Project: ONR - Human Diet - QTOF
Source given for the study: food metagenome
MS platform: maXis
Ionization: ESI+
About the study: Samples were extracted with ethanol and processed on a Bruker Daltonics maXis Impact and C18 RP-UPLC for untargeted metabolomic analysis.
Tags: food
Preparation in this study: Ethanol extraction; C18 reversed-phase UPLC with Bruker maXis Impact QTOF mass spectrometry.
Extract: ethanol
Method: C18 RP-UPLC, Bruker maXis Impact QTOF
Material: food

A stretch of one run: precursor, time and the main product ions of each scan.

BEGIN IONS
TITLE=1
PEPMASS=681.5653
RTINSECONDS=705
678.5363 999
409.3323 383
679.5359 312
381.2987 286
383.3134 179
575.5054 178
410.3362 110
590.4839 104
265.2517 84
384.3177 82
576.5100 77
591.4945 58
677.5309 57
184.0732 57
71.0510 51
356.2863 49
237.2233 48
382.3027 48
END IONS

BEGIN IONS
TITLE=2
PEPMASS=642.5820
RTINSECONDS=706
264.2694 999
577.4459 374
265.2726 218
282.2782 200
252.2672 136
624.5751 96
578.4483 80
266.2810 71
283.2790 67
439.3792 50
489.3902 42
321.1998 38
383.3209 37
341.2797 33
327.2526 32
155.1487 31
267.1242 31
END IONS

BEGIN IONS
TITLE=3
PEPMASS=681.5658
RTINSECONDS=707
678.5356 999
383.3164 582
679.5388 325
381.3003 265
409.3307 265
575.5039 160
382.3027 132
384.3201 125
591.4947 122
184.0735 114
576.5110 88
423.3134 83
592.4970 72
407.3130 70
410.3351 59
99.0812 56
677.5408 55
279.2312 54
END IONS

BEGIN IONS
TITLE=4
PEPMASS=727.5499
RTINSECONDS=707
727.5493 999
319.2241 131
725.5332 97
639.4987 72
685.4357 59
321.2390 57
724.5252 54
184.0718 45
686.4388 43
587.5022 33
317.2092 29
660.5290 28
446.2988 28
445.2938 23
173.0793 21
447.3081 21
641.5090 19
640.5012 19
END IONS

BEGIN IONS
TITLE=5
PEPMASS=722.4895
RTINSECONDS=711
685.4370 999
551.3292 833
607.3922 790
495.2661 731
663.4556 527
552.3311 304
664.4571 300
608.3926 295
686.4377 288
496.2712 216
439.2035 157
609.3970 79
553.3353 70
440.2045 47
665.4650 45
497.2749 41
687.4385 22
319.2258 17
END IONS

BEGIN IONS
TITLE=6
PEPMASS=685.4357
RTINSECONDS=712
685.4356 999
END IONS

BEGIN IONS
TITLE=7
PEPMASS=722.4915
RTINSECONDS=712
685.4363 999
551.3297 608
495.2660 565
607.3919 499
663.4539 395
686.4379 281
608.3939 243
552.3318 207
664.4568 204
496.2703 183
439.2050 117
665.4631 43
609.3981 41
553.3372 36
440.2077 35
497.2733 31
383.1420 19
554.3337 11
END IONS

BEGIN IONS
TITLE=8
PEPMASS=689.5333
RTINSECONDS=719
689.5337 999
686.4366 283
321.2405 98
601.4764 96
687.4449 85
184.0716 79
603.5049 57
447.3145 51
293.2086 50
323.2539 47
687.4997 47
602.4800 44
369.2974 41
294.2182 32
109.1019 31
411.3460 31
147.0468 27
397.3278 27
END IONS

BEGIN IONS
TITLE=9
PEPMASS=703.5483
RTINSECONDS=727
703.5474 999
701.5294 240
321.2397 136
475.3405 80
587.4694 64
293.2098 64
383.3154 49
588.4656 31
447.3105 29
322.2473 28
445.2903 26
561.4838 24
411.3436 23
319.2253 23
562.4923 21
613.4720 19
503.3720 18
531.4023 17
END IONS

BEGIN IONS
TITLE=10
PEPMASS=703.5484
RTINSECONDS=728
703.5479 999
701.5317 184
321.2405 143
587.4630 108
293.2108 103
475.3385 81
447.3094 48
322.2440 43
383.3159 37
211.2065 26
559.4464 24
319.2234 24
588.4692 22
476.3410 20
565.4857 20
209.1163 19
411.3401 19
291.2003 18
END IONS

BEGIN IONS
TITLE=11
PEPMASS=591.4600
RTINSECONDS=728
591.4598 999
589.4254 185
481.4265 183
349.2351 84
313.2416 81
369.3033 79
313.2660 72
310.3092 71
327.2547 67
338.2853 56
264.2695 55
588.4254 52
589.4827 51
83.0910 44
END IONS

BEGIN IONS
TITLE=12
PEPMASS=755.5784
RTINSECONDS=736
755.5761 999
184.0745 535
753.5610 377
317.2072 109
754.0068 63
321.2408 61
711.3792 57
639.4987 57
185.0758 49
637.4865 46
475.3392 37
319.2242 33
473.3326 32
477.3436 31
293.2047 27
184.0500 26
476.3423 25
END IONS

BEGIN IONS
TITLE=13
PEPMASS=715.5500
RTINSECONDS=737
715.5424 999
319.2202 212
573.4925 180
577.4791 155
383.3099 115
712.4260 99
313.2682 82
574.4965 81
184.0766 77
397.3313 75
713.6408 74
599.5056 73
598.5077 69
713.4972 69
411.3361 67
237.1119 65
END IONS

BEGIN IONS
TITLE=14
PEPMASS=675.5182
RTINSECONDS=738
675.5164 999
184.0736 232
153.0507 95
321.2381 90
447.3053 73
673.5052 69
263.1665 47
419.2730 40
604.4980 40
545.4615 38
313.2779 37
523.4778 36
587.4646 36
605.4763 28
439.3838 27
185.0746 26
546.4514 26
209.1170 24
END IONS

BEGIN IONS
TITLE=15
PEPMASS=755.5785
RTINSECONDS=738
755.5792 999
184.0730 270
753.5609 135
319.2283 92
639.5004 57
321.2400 46
473.3185 44
475.3379 37
754.0043 31
185.0737 30
640.5055 23
641.5119 22
437.3567 21
752.5562 19
317.2107 18
474.3296 18
320.2286 15
459.3514 13
END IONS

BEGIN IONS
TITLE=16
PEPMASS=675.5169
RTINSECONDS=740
675.5171 999
184.0738 450
605.4735 278
606.4705 126
321.2409 117
411.3458 84
419.2734 84
517.4156 79
587.4533 66
293.2089 65
673.5005 62
383.3150 60
439.3790 57
397.2901 51
153.0541 51
END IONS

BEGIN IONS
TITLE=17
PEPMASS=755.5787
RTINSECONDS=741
755.5791 999
184.0726 316
319.2234 168
473.3269 90
639.4991 86
753.5570 75
320.2273 73
437.3596 52
474.3234 45
321.2422 37
618.5068 32
173.0799 32
640.4902 27
752.5528 24
475.3376 23
END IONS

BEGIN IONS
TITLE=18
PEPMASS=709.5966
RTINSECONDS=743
706.5677 999
707.5685 333
409.3316 233
411.3462 132
410.3344 129
603.5353 115
435.3482 59
324.2596 59
83.0847 57
705.5701 52
575.5016 44
618.5066 43
412.3510 42
109.1017 40
127.1097 37
121.1029 36
449.3098 35
END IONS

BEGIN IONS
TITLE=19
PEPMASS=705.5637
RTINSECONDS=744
705.5633 999
703.5485 759
321.2412 145
293.2053 138
411.3452 131
615.4999 108
383.3205 103
409.3285 75
323.2579 69
85.1028 68
449.3272 61
617.5046 58
450.3223 51
322.2400 48
405.3012 47
295.2226 46
239.2369 46
616.5058 41
END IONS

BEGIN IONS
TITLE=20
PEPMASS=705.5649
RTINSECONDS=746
705.5643 999
703.5472 500
411.3476 130
293.2110 110
409.3271 85
617.5158 83
321.2411 55
383.3216 55
323.2600 50
265.2531 46
447.3113 45
603.5364 39
450.3368 39
239.2388 29
619.5220 29
END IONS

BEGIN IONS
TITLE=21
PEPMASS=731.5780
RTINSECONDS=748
731.5784 999
729.5629 826
321.2397 134
319.2238 126
293.2135 56
323.2568 48
613.4783 45
475.3369 45
473.3294 39
449.3268 31
411.3484 29
641.5050 29
643.5237 29
433.3290 29
109.1004 28
447.3160 28
644.5249 27
184.0722 24
END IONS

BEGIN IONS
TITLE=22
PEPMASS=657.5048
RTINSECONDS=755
657.5012 999
547.4709 119
569.4528 95
353.2659 85
121.0998 75
570.4620 51
409.3424 50
END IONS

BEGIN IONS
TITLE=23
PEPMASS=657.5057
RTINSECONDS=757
657.5056 999
355.2841 144
407.3160 115
547.4799 89
569.4588 89
570.4562 42
211.2042 38
548.4813 34
377.2619 30
END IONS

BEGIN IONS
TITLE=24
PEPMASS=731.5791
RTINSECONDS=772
731.5803 999
729.5644 130
321.2371 124
475.3365 58
616.5021 45
293.2118 42
322.2416 32
439.3865 30
184.0789 22
263.1304 21
END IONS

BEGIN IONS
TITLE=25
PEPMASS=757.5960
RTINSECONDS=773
757.5950 999
184.0731 202
321.2411 173
755.5743 128
621.4841 121
164.0079 71
437.3631 61
719.4584 55
755.4699 53
599.4952 49
641.5129 47
475.3429 39
642.5167 35
END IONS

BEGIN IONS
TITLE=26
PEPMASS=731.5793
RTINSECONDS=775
731.5791 999
321.2399 119
293.2105 52
729.5532 50
615.4969 45
475.3399 41
447.3087 28
323.2554 24
587.4551 22
476.3451 21
411.3434 19
439.3886 19
184.0704 17
616.4971 17
271.2262 13
588.4660 12
END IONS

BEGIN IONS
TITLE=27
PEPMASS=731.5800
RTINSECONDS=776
731.5800 999
321.2394 178
729.5673 77
293.2078 62
322.2414 50
447.3102 48
615.5003 38
411.3474 38
475.3416 36
448.3128 28
184.0745 27
477.3498 27
503.3702 23
323.2560 21
587.4697 20
616.4998 19
295.2221 17
588.4721 14
END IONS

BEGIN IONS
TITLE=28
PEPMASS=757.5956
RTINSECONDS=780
757.5952 999
621.4837 194
164.0078 114
321.2397 111
184.0724 103
719.4641 82
120.9664 60
599.5083 50
319.2243 45
755.5820 40
313.2731 39
475.3368 29
501.3585 29
641.5115 29
622.4831 26
437.3636 26
322.2389 23
477.3560 20
END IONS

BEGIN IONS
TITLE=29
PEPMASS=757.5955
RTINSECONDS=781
757.5941 999
621.4865 206
184.0728 109
164.0089 107
321.2401 86
719.4624 76
319.2255 58
599.5039 53
120.9652 48
755.5728 46
641.5111 42
622.4853 34
475.3413 34
313.2718 29
585.4448 26
613.4841 25
476.3479 24
529.3920 24
END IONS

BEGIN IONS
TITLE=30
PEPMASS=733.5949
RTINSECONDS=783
733.5947 999
731.5792 834
321.2397 146
475.3406 77
411.3484 49
323.2555 41
615.4950 37
447.3112 36
730.5728 32
617.5120 30
293.2091 27
477.3541 26
643.5297 25
295.2242 24
433.3287 24
616.5005 23
439.3810 21
322.2430 21
END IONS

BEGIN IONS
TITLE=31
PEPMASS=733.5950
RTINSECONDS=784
733.5945 999
731.5810 950
321.2408 149
475.3398 55
615.4954 52
411.3456 49
323.2549 49
617.5109 33
477.3533 31
322.2440 30
730.5739 29
447.3073 27
616.5001 23
439.3796 21
433.3260 21
643.5229 21
476.3417 20
618.5118 19
END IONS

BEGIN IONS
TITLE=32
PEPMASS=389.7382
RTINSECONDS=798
343.1942 999
136.9304 289
344.1975 229
361.2018 227
154.9413 171
210.9676 112
192.9552 103
188.9171 60
190.9622 50
172.9504 44
118.9183 43
214.9156 43
174.9488 38
84.9634 33
END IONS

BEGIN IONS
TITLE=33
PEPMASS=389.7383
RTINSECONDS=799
343.1938 999
136.9304 379
344.1977 267
361.2030 207
192.9549 190
250.9358 105
210.9691 91
188.9177 82
154.9409 78
214.9174 76
104.1090 75
228.9817 62
206.9261 59
120.9750 54
224.9375 51
186.9223 49
END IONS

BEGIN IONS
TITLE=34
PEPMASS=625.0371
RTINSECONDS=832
622.0285 999
623.0316 183
540.0058 119
477.9898 42
558.0175 37
475.9935 25
393.9699 23
455.9879 20
541.0076 16
331.9540 13
413.9768 12
415.9741 12
END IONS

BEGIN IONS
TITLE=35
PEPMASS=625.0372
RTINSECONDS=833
622.0284 999
623.0317 172
540.0062 117
477.9899 38
558.0170 34
393.9706 25
475.9935 24
455.9895 21
541.0085 18
415.9723 16
413.9771 14
331.9535 13
END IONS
